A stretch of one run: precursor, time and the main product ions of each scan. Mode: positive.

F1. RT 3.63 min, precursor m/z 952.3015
160.042 / 100
162.048 / 5
177.051 / 23
191.080 / 8
339.106 / 33
350.117 / 51
351.101 / 4
352.100 / 5

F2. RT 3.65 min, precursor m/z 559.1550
109.027 / 6
162.054 / 100
163.057 / 15
177.056 / 4
190.048 / 37
208.058 / 16
269.147 / 5

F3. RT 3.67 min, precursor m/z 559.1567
127.040 / 5
146.054 / 7
162.054 / 100
163.056 / 5
177.053 / 6
190.049 / 44
191.057 / 5
208.058 / 12
265.150 / 4

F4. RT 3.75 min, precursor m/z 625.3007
187.107 / 8
222.096 / 5
274.116 / 5
292.126 / 5
393.971 / 5
455.985 / 5
477.989 / 13
540.008 / 19
558.010 / 7
622.030 / 100
623.032 / 30

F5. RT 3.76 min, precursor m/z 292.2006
91.055 / 7
119.049 / 28
147.043 / 100
148.047 / 9
204.100 / 23

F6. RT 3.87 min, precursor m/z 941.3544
109.028 / 7
120.083 / 10
163.041 / 6
177.054 / 100
178.057 / 7
179.105 / 6
190.049 / 7
207.063 / 19
208.066 / 9
213.121 / 6
219.059 / 6
263.139 / 8
265.153 / 74
266.156 / 24
268.082 / 6
297.095 / 6
308.195 / 6
318.105 / 7
321.090 / 10
323.212 / 6
337.181 / 6
339.103 / 21
352.106 / 20
367.104 / 9
373.168 / 6
441.179 / 5
441.209 / 6
468.247 / 7
496.262 / 7
539.345 / 6
543.176 / 9
603.255 / 99
604.266 / 28
605.258 / 12
939.399 / 6
941.351 / 44

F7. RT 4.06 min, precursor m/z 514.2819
108.015 / 5
117.038 / 4
126.019 / 11
135.118 / 4
137.097 / 5
145.026 / 23
146.060 / 5
147.045 / 10
149.059 / 4
177.053 / 100
177.092 / 5
178.061 / 9
182.104 / 4
191.084 / 6
199.150 / 4
205.085 / 4
208.062 / 6
213.125 / 4
227.140 / 4
249.153 / 4
267.055 / 4
271.097 / 5
321.180 / 6
333.221 / 5
335.231 / 6
337.248 / 5
339.194 / 5

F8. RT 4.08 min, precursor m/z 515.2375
117.036 / 10
126.030 / 11
136.077 / 5
145.029 / 32
145.099 / 8
146.034 / 7
147.040 / 7
149.058 / 9
162.053 / 23
177.054 / 100
177.090 / 8
178.061 / 7
204.101 / 14
209.137 / 6
215.141 / 9
225.154 / 5
227.145 / 7
233.081 / 4
271.059 / 23
314.138 / 4
319.240 / 4
321.178 / 6
322.162 / 8
335.232 / 4
337.259 / 4
339.192 / 11
460.252 / 6
462.273 / 6

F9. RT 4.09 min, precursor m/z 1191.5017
204.097 / 12
205.048 / 6
207.061 / 12
208.055 / 8
265.067 / 6
310.105 / 6
352.098 / 9
369.129 / 6
386.095 / 7
462.265 / 60
463.116 / 6
463.271 / 11
475.162 / 8
480.280 / 48
481.275 / 17
498.286 / 100
499.293 / 27
500.286 / 9
510.136 / 7
516.291 / 30
539.325 / 7
651.322 / 8
651.377 / 9
905.290 / 7
1013.590 / 11
1014.584 / 7
1015.575 / 10
1031.584 / 12
1032.599 / 17
1033.595 / 8
1093.534 / 10
1094.547 / 16
1111.535 / 17
1113.440 / 8
1113.541 / 13
1191.513 / 10

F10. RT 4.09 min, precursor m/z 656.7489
133.061 / 12
133.105 / 10
174.050 / 8
185.134 / 9
191.082 / 16
229.152 / 15
231.162 / 8
261.165 / 11
284.145 / 8
301.116 / 9
319.249 / 8
324.138 / 43
325.142 / 17
337.257 / 15
338.251 / 11
340.177 / 12
341.179 / 9
370.185 / 19
371.183 / 17
379.203 / 8
388.197 / 12
389.191 / 14
424.216 / 13
454.263 / 16
462.267 / 100
463.269 / 37
480.269 / 20
482.266 / 9
484.268 / 35
498.295 / 11
499.295 / 11
514.214 / 26
515.212 / 14
524.217 / 10
569.310 / 10
599.331 / 12

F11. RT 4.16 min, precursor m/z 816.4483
120.079 / 5
123.083 / 5
136.075 / 12
160.045 / 6
167.035 / 13
169.127 / 9
174.057 / 7
177.055 / 100
178.055 / 6
181.049 / 6
197.127 / 19
207.061 / 15
229.153 / 73
230.166 / 6
245.065 / 5
273.160 / 5
291.089 / 8
293.110 / 19
293.219 / 5
296.198 / 5
307.091 / 6
319.142 / 5
321.090 / 5
331.078 / 71
332.083 / 6
340.095 / 5
392.181 / 13
393.181 / 5
425.271 / 13
426.287 / 8
462.257 / 6
489.233 / 11
509.116 / 6
524.341 / 5
588.293 / 9
589.295 / 6

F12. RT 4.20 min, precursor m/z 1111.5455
177.057 / 6
177.164 / 5
208.059 / 9
275.162 / 6
314.214 / 6
345.078 / 5
352.103 / 13
369.117 / 7
384.126 / 5
450.278 / 9
462.263 / 43
463.260 / 16
478.263 / 7
480.276 / 100
481.273 / 31
482.281 / 19
489.273 / 6
496.282 / 8
498.285 / 88
499.286 / 36
500.207 / 5
500.294 / 8
501.294 / 9
512.210 / 5
516.286 / 15
517.303 / 10
538.280 / 8
594.231 / 8
596.252 / 8
614.185 / 5
647.219 / 6
674.240 / 6
1013.552 / 6
1013.592 / 5
1031.587 / 13
1032.582 / 10

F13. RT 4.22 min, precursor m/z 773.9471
126.022 / 5
337.247 / 5
462.267 / 22
463.267 / 5
480.277 / 100
481.280 / 31
482.278 / 7
498.289 / 26
499.288 / 7
516.296 / 8

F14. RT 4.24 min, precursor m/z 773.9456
126.022 / 5
462.264 / 23
463.268 / 8
480.277 / 100
481.279 / 29
482.279 / 10
498.289 / 27
499.292 / 9
516.301 / 11

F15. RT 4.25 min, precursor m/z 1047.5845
146.067 / 9
147.131 / 7
177.052 / 12
190.050 / 9
207.066 / 8
209.074 / 10
262.169 / 7
263.139 / 7
271.126 / 9
300.084 / 9
318.091 / 10
334.095 / 9
355.267 / 8
377.167 / 8
443.292 / 7
460.252 / 10
461.260 / 14
462.270 / 30
478.262 / 37
479.261 / 12
480.277 / 100
481.275 / 13
481.317 / 12
482.286 / 14
496.273 / 22
497.281 / 9
498.285 / 23
514.285 / 21
515.284 / 18
516.322 / 7
532.293 / 75
533.303 / 24
534.305 / 7
538.274 / 23
539.242 / 8
554.280 / 7

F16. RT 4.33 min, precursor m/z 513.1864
126.022 / 19
145.028 / 25
159.115 / 4
177.054 / 100
178.058 / 12
208.063 / 5
213.162 / 7
227.141 / 6
319.239 / 4
337.250 / 10
353.248 / 5
462.265 / 8

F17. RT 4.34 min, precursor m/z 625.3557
289.941 / 4
475.993 / 4
477.987 / 6
540.007 / 17
541.008 / 4
558.008 / 4
622.028 / 100
623.030 / 36

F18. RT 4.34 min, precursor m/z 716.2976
86.096 / 6
119.088 / 6
133.042 / 7
135.112 / 5
151.071 / 6
153.055 / 8
177.055 / 18
181.037 / 6
196.094 / 6
197.040 / 6
204.099 / 6
207.066 / 8
213.123 / 6
220.116 / 5
233.095 / 6
254.148 / 6
261.126 / 6
265.150 / 5
268.081 / 9
298.169 / 6
300.154 / 7
317.208 / 6
334.142 / 6
370.192 / 6
394.093 / 6
457.271 / 6
462.269 / 8
501.201 / 7
520.260 / 10
527.150 / 7
536.246 / 11
537.293 / 5
554.203 / 7
554.251 / 11
555.256 / 9
716.298 / 100

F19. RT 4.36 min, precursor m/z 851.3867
145.027 / 5
147.044 / 7
177.053 / 100
178.057 / 14
235.143 / 27
236.146 / 6
248.125 / 7
261.120 / 4
265.152 / 87
266.159 / 12
291.134 / 8
411.140 / 4
411.189 / 45
412.194 / 10
441.200 / 65
442.203 / 11

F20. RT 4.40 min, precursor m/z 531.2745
107.086 / 9
116.068 / 7
119.048 / 8
119.084 / 9
123.079 / 8
126.021 / 20
147.044 / 7
148.003 / 36
157.059 / 8
159.111 / 9
161.130 / 7
162.095 / 7
177.053 / 8
179.033 / 40
185.135 / 9
227.141 / 7
229.149 / 7
259.141 / 10
262.175 / 13
293.208 / 9
314.207 / 7
335.225 / 8
341.243 / 8
347.182 / 10
355.155 / 13
387.250 / 100
388.191 / 7
388.252 / 29
404.288 / 8
406.276 / 9
450.300 / 13
462.261 / 8
486.263 / 12
512.266 / 9
513.268 / 9
531.272 / 25

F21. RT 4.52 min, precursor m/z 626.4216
157.127 / 6
160.042 / 6
163.077 / 6
177.051 / 5
181.047 / 9
181.098 / 5
185.127 / 6
191.068 / 10
199.177 / 6
208.065 / 7
209.082 / 8
215.137 / 14
227.182 / 6
228.180 / 4
254.120 / 6
298.207 / 10
329.215 / 6
333.091 / 5
381.262 / 8
382.137 / 4
383.302 / 6
411.304 / 8
462.261 / 8
541.008 / 15
542.021 / 6
608.425 / 10
622.023 / 8
622.973 / 4
623.033 / 100
624.031 / 26
626.420 / 15

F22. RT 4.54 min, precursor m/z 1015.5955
190.050 / 7
207.063 / 9
337.250 / 10
462.164 / 4
462.266 / 100
463.266 / 33
464.265 / 10
480.280 / 82
481.279 / 25
482.283 / 9
498.222 / 10
498.287 / 74
499.211 / 5
499.295 / 18
500.258 / 4
500.301 / 7
516.301 / 34
517.302 / 9
518.285 / 4
1015.590 / 5

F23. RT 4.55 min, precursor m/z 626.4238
139.101 / 4
177.053 / 11
185.124 / 6
201.054 / 5
208.107 / 5
216.139 / 9
223.106 / 7
227.147 / 5
227.176 / 5
233.086 / 4
235.088 / 4
287.951 / 5
329.213 / 5
337.253 / 4
413.313 / 5
462.261 / 6
540.012 / 5
541.006 / 18
542.012 / 5
622.023 / 7
622.956 / 12
623.031 / 100
624.035 / 37

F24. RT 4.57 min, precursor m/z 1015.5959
195.141 / 6
207.000 / 6
207.066 / 17
208.052 / 9
229.155 / 12
247.143 / 6
261.167 / 7
264.137 / 8
283.079 / 6
316.090 / 6
337.088 / 7
337.254 / 13
352.174 / 7
444.315 / 6
462.211 / 8
462.267 / 100
463.264 / 23
464.267 / 17
480.229 / 14
480.278 / 86
481.284 / 46
482.289 / 9
489.311 / 8
489.357 / 6
496.264 / 7
498.202 / 6
498.286 / 76
499.286 / 15
500.308 / 10
516.297 / 27
517.289 / 16
518.234 / 8
538.206 / 8
538.280 / 16
554.239 / 6
669.121 / 6

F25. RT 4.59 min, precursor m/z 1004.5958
147.076 / 6
174.054 / 5
175.035 / 8
190.048 / 9
207.069 / 13
224.029 / 5
227.177 / 6
229.154 / 36
245.136 / 5
250.147 / 5
261.160 / 28
315.127 / 6
318.089 / 8
329.217 / 8
334.091 / 5
352.093 / 8
374.243 / 76
375.242 / 20
405.098 / 5
462.265 / 30
463.275 / 14
464.263 / 7
466.290 / 5
480.274 / 16
481.273 / 8
489.196 / 6
489.255 / 7
489.309 / 100
490.303 / 10
491.315 / 6
498.286 / 15
499.298 / 6
516.299 / 13
538.288 / 5
540.287 / 7
622.025 / 6

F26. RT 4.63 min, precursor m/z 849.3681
147.044 / 37
177.053 / 100
178.059 / 17
207.064 / 5
248.129 / 5
265.151 / 6
282.183 / 6
308.230 / 5
323.089 / 32
411.198 / 22
412.196 / 5
413.272 / 12
414.274 / 7
439.183 / 82
440.185 / 18
441.199 / 4
585.225 / 21
586.225 / 16
587.242 / 16
588.241 / 6
615.235 / 28
616.241 / 11
692.367 / 5
720.370 / 7

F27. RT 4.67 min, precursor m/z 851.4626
141.093 / 7
147.044 / 16
169.098 / 11
174.054 / 8
177.052 / 77
178.058 / 15
183.058 / 6
207.063 / 18
245.190 / 9
266.138 / 6
282.181 / 21
308.214 / 7
323.090 / 11
326.224 / 7
327.236 / 11
365.310 / 6
369.135 / 7
395.264 / 8
411.194 / 20
412.197 / 8
413.275 / 100
414.280 / 20
439.187 / 52
440.197 / 14
486.278 / 7
585.225 / 17
586.226 / 8
607.289 / 7
615.232 / 12
616.239 / 9
617.366 / 7
692.380 / 13
720.370 / 15
721.365 / 10
849.286 / 6
851.461 / 25

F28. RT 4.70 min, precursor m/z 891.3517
177.054 / 100
178.040 / 5
178.062 / 9
191.069 / 5
192.065 / 11
193.090 / 6
207.066 / 9
219.024 / 5
225.075 / 5
236.108 / 7
263.134 / 10
288.306 / 5
291.133 / 77
292.129 / 7
357.129 / 7
378.731 / 5
381.133 / 10
387.141 / 20
403.127 / 6
413.118 / 5
415.140 / 10
417.152 / 5
419.167 / 5
433.146 / 9
439.180 / 15
480.257 / 6
565.209 / 12
579.184 / 29
580.188 / 9
581.198 / 7
591.182 / 4
609.200 / 9
679.309 / 6
855.338 / 5
873.347 / 10
874.335 / 4

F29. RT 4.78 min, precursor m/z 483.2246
151.075 / 100
152.078 / 12
175.077 / 11
177.091 / 4
191.106 / 16
217.083 / 8
271.169 / 5
289.179 / 9

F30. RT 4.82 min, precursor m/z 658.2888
107.074 / 7
126.024 / 29
151.075 / 100
152.073 / 7
163.073 / 7
163.149 / 14
175.075 / 10
177.058 / 17
177.092 / 8
191.107 / 67
192.110 / 11
203.108 / 15
205.120 / 26
207.172 / 9
215.103 / 8
217.084 / 18
219.140 / 13
219.170 / 16
229.160 / 12
245.060 / 7
247.094 / 18
261.151 / 7
276.113 / 12
291.079 / 9
300.075 / 8
324.195 / 8
332.188 / 19
333.196 / 11
339.231 / 7
344.190 / 29
357.199 / 10
357.246 / 16
404.253 / 11
413.300 / 12
482.253 / 19
655.295 / 9

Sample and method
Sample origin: Mus musculus
Acquired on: maXis
Preparation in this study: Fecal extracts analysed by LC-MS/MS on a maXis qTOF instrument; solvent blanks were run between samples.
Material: feces
Method: maXis qTOF, LC-MS/MS
Treatment: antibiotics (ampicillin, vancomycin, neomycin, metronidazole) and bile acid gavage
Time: week 2, t=0
Dataset: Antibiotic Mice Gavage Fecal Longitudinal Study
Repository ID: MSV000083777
